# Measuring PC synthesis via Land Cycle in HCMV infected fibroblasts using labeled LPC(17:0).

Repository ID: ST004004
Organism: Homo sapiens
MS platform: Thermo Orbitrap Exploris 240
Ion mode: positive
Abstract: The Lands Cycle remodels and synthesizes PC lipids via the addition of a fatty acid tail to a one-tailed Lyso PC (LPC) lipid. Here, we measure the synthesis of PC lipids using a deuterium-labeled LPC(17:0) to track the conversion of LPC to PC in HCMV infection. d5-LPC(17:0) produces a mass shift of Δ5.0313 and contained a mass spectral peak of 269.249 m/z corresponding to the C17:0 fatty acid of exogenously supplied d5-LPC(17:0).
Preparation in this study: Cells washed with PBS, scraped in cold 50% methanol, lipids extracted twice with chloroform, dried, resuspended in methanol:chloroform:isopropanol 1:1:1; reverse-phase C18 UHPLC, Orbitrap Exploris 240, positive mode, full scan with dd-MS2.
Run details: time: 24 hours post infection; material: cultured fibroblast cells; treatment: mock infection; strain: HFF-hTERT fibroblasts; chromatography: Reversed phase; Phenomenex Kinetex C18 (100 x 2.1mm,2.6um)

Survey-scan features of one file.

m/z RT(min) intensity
490.2929 4.35 1.4e5
644.4943 4.35 1.2e5
577.2729 4.35 6.2e4
372.1593 4.36 2.1e5
390.1701 4.36 1.6e5
553.2731 4.36 9.1e4
325.1588 4.36 7.9e4
508.3397 4.37 5.9e5
572.3347 4.37 3.8e5
360.3625 4.37 3.4e5
596.3349 4.37 1.4e5
600.4681 4.37 1.4e5
688.5208 4.37 7.2e4
1170.2873 4.37 6.4e4
513.3711 4.39 2.5e5
488.2748 4.39 1.1e5
661.4111 4.39 6.1e4
233.1324 4.39 5.5e4
554.2879 4.40 5.0e5
548.3347 4.40 9.8e4
325.2738 4.40 8.6e4
253.2526 4.40 6.8e4
313.2737 4.41 1.5e5
311.2945 4.41 7.9e4
639.3979 4.41 6.2e4
528.3086 4.42 4.4e5
552.2696 4.42 3.2e5
321.2401 4.42 1.1e5
531.2909 4.43 2.2e5
316.3209 4.43 1.3e5
617.3846 4.44 6.6e4
311.1794 4.45 3.1e5
574.2516 4.45 1.8e5
569.3084 4.45 7.9e4
595.3756 4.45 7.2e4
530.2877 4.46 7.6e5
228.2322 4.46 5.5e5
274.0943 4.46 2.7e5
556.4418 4.46 2.1e5
389.2687 4.46 2.0e5
